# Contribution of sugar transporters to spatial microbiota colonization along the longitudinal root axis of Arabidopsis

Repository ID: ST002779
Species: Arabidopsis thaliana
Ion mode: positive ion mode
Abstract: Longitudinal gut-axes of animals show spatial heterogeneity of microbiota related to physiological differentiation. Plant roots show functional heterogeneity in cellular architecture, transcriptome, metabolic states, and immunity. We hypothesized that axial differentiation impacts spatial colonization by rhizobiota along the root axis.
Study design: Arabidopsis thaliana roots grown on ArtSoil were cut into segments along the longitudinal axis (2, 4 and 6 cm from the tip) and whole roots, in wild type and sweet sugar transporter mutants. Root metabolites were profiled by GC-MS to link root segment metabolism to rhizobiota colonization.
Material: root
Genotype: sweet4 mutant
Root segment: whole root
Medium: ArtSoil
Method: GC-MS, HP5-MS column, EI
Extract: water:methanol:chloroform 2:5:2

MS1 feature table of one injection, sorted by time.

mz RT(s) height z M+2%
157.0 986 3.7e3 - -
83.0 986 2.2e3 - -
205.1 986 1.8e4 1 -
327.3 986 1.2e4 1 11
129.0 986 4.3e3 - -
229.1 986 3.1e3 - -
189.0 986 2.4e3 - -
97.0 987 2.2e3 - -
307.1 987 2.0e3 1 15
357.1 988 2.1e3 - -
292.1 989 2.2e3 - -
290.1 989 7.0e3 1 -
305.1 989 2.2e3 - -
316.1 990 6.1e3 1 20
202.0 990 2.1e3 - -
301.1 990 1.9e3 - -
204.0 993 5.4e3 - -
126.0 996 5.1e3 - -
155.0 996 3.7e3 - -
139.1 996 3.4e3 - -
97.1 996 2.7e3 - -
229.1 996 2.6e3 - -
111.0 996 2.1e3 - -
157.1 996 8.2e3 1 14
139.0 996 3.1e3 - -
143.0 996 2.0e3 - -
320.1 998 3.1e3 - -
319.1 999 8.3e3 - -
205.1 999 4.9e3 - -
257.1 999 2.6e3 - -
221.0 1001 4.9e3 - -
295.0 1001 2.9e3 1 19
281.0 1001 2.6e3 - -
155.1 1002 5.2e3 - -
143.0 1002 2.3e3 - -
201.1 1002 2.2e3 - -
126.1 1002 6.9e3 - -
139.1 1002 5.9e3 1 13
111.1 1002 3.7e3 - -
231.1 1002 2.3e3 - -
